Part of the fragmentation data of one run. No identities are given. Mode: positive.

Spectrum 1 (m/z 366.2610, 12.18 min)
88.114[71%] 201.046[10%] 279.093[100%] 366.264[21%]

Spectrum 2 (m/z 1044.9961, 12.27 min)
575.500[17%] 603.532[4%] 743.688[3%] 745.703[4%] 747.718[21%] 771.718[16%] 773.735[1%] 1027.962[1%] 1044.984[100%]

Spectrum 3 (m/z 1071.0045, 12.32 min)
575.503[1%] 601.516[16%] 771.716[17%] 773.733[17%] 797.732[1%] 799.747[1%] 1035.964[1%] 1053.968[3%] 1070.999[100%]

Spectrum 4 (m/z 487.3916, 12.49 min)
59.061[2%] 88.113[47%] 89.117[5%] 97.075[5%] 102.129[7%] 104.992[1%] 319.132[1%] 323.006[1%] 329.247[3%] 371.154[2%] 400.253[2%] 427.194[1%] 427.330[3%] 487.389[100%]

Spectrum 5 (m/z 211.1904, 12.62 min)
88.113[100%] 127.058[4%] 169.106[6%] 211.194[24%]

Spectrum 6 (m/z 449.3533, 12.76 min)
59.063[100%] 88.113[3%] 102.128[4%]

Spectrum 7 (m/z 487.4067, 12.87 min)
59.063[5%] 88.113[100%] 89.118[9%] 97.078[11%] 102.129[19%] 319.134[5%] 329.242[10%] 339.039[6%] 371.155[4%] 400.258[4%] 427.187[4%] 427.322[10%]

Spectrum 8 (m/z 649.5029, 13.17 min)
88.113[15%] 562.399[100%] 649.504[30%]

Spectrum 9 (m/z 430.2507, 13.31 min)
88.113[29%] 89.116[1%] 100.113[1%] 102.129[27%] 103.131[1%] 165.091[1%] 205.916[1%] 262.977[2%] 311.299[2%] 325.938[1%] 325.994[1%] 333.304[2%] 344.983[4%] 345.233[1%] 369.938[2%] 369.978[1%] 372.170[1%] 384.327[1%] 413.183[1%] 413.345[1%] 413.365[1%] 430.245[100%]

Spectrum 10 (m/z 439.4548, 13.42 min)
59.062[2%] 88.114[100%] 89.118[3%] 102.128[11%] 318.999[4%] 319.188[2%] 338.205[3%] 352.178[3%] 352.213[9%] 352.356[14%] 357.149[5%] 379.159[3%] 404.319[3%] 422.353[10%] 439.459[72%]

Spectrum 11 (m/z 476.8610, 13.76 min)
86.100[8%] 88.116[15%] 128.953[49%] 263.026[26%] 345.092[20%] 347.988[20%] 356.936[51%] 416.903[100%] 416.990[89%] 432.872[45%]

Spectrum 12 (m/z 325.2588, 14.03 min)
80.953[3%] 84.084[5%] 88.113[100%] 102.130[3%] 104.991[3%] 127.084[5%] 139.011[3%] 161.022[3%] 163.149[3%] 180.173[3%] 196.143[4%] 208.167[6%] 220.964[3%] 222.974[3%] 223.104[6%] 224.173[3%] 238.159[16%] 242.122[4%] 242.185[9%] 264.985[9%] 265.003[7%] 266.178[4%] 267.152[3%] 283.178[5%] 307.191[7%] 308.158[3%] 308.251[4%] 325.263[68%]

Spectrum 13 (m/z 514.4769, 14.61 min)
88.113[92%] 89.061[2%] 100.114[3%] 102.129[4%] 133.085[2%] 301.151[3%] 327.199[5%] 328.201[13%] 329.205[19%] 413.264[67%] 454.188[2%] 454.219[2%] 497.392[9%] 497.445[5%] 514.481[100%]

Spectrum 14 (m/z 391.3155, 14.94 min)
57.073[2%] 71.088[3%] 113.133[3%] 149.023[100%] 167.034[13%] 261.149[2%] 279.159[8%]

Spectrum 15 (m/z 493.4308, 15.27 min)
60.083[2%] 102.129[100%] 103.132[28%] 476.299[2%]

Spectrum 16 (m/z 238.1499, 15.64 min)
84.083[7%] 88.113[100%] 98.976[3%] 112.051[4%] 137.035[3%] 137.073[3%] 154.060[4%] 154.097[7%] 155.079[2%] 179.153[3%] 196.109[9%] 196.144[16%] 221.153[10%]

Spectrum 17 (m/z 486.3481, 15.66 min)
59.063[3%] 88.113[44%] 100.113[1%] 102.128[3%] 269.108[1%] 338.131[1%] 343.136[2%] 343.232[1%] 365.988[2%] 398.078[2%] 399.248[2%] 401.182[1%] 413.262[4%] 425.911[1%] 425.969[2%] 426.015[2%] 426.057[3%] 426.121[2%] 426.259[3%] 426.339[2%] 433.235[3%] 442.055[4%] 451.415[1%] 469.192[2%] 469.299[2%] 469.367[1%] 469.424[6%] 486.355[100%]

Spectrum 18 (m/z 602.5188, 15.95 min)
88.113[100%] 89.061[2%] 133.088[6%] 134.089[2%] 177.112[4%] 212.118[20%] 384.317[3%] 385.327[3%] 413.264[2%] 415.261[3%] 416.260[13%] 417.258[17%] 525.212[6%] 537.258[5%] 585.447[7%]

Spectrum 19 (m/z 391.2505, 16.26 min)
71.088[3%] 113.133[2%] 149.024[100%] 167.034[13%] 261.148[2%] 279.159[8%]

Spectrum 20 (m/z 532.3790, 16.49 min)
55.022[2%] 115.021[4%] 143.016[26%] 277.215[2%] 329.213[33%] 347.224[2%] 515.357[10%] 515.411[100%] 532.383[39%]

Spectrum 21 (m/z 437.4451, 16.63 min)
88.113[100%] 89.115[2%] 102.128[5%] 149.023[16%] 150.027[6%] 167.032[3%] 256.965[12%] 350.213[2%] 350.340[11%] 377.110[2%] 377.147[4%] 377.197[18%] 377.241[7%] 392.285[22%] 420.310[4%] 420.348[2%] 437.445[71%]

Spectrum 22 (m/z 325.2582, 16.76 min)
84.081[4%] 88.113[100%] 102.129[3%] 127.087[4%] 139.013[3%] 181.060[2%] 196.144[4%] 205.009[3%] 208.170[9%] 222.974[3%] 223.107[8%] 224.107[3%] 238.155[17%] 242.184[11%] 264.990[21%] 265.035[5%] 283.179[3%] 307.150[3%] 308.160[2%] 308.261[5%] 325.260[52%]

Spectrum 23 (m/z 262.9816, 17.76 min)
82.999[28%] 86.097[3%] 101.009[39%] 101.951[5%] 104.993[40%] 105.029[1%] 132.139[23%] 142.975[2%] 143.019[20%] 143.055[70%] 161.066[3%] 162.008[4%] 180.978[6%] 203.033[3%] 203.076[25%] 203.113[59%] 204.976[2%] 220.971[2%] 244.933[2%] 262.981[100%]

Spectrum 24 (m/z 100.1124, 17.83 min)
53.043[4%] 55.058[100%] 83.087[88%] 100.114[95%]

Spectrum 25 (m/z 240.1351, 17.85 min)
59.051[1%] 84.084[5%] 85.041[22%] 88.114[4%] 102.092[1%] 103.074[2%] 115.010[1%] 127.048[1%] 127.087[48%] 133.084[2%] 139.087[2%] 149.025[3%] 153.101[5%] 155.117[2%] 156.033[1%] 156.076[1%] 157.097[1%] 164.079[2%] 170.094[2%] 177.053[2%] 180.978[1%] 181.098[2%] 195.124[5%] 198.087[7%] 198.123[5%] 223.120[2%] 223.158[3%] 240.135[100%]

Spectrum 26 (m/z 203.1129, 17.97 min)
82.999[99%] 101.009[85%] 102.132[3%] 111.008[4%] 119.014[2%] 119.022[2%] 143.019[13%] 143.055[100%] 151.072[2%] 161.067[9%] 161.091[3%] 186.114[2%] 203.114[32%]

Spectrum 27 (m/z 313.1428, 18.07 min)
65.042[2%] 88.114[3%] 91.055[76%] 121.028[3%] 149.023[100%] 159.112[3%] 205.084[30%] 212.143[2%] 234.888[3%] 234.926[3%] 239.072[4%] 254.152[3%] 271.173[2%] 296.188[2%] 296.221[3%] 313.143[50%]

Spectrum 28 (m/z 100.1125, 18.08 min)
53.042[4%] 55.058[100%] 83.087[83%] 100.114[97%]

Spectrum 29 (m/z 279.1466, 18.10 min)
54.989[3%] 98.977[100%] 149.023[7%] 159.032[83%] 177.043[2%] 201.046[8%] 219.018[3%] 219.053[13%] 219.089[25%]

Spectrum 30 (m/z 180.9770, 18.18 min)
61.067[60%] 77.040[6%] 79.061[10%] 79.077[10%] 84.082[4%] 98.059[3%] 98.099[3%] 98.977[20%] 102.968[12%] 103.114[22%] 103.956[4%] 105.033[11%] 121.124[92%] 122.978[5%] 123.088[8%] 135.091[5%] 139.013[5%] 139.061[10%] 139.084[13%] 139.102[3%] 140.002[3%] 152.064[9%] 153.070[17%] 162.930[2%] 163.027[6%] 163.046[4%] 163.103[9%] 180.978[100%]

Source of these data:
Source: Rattus norvegicus
Sample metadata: material: plasma; treatment: untrained control; method: RP LC-QTOF; sex: Male; time: 126 week of age; strain: high capacity runner (HCR)
Title: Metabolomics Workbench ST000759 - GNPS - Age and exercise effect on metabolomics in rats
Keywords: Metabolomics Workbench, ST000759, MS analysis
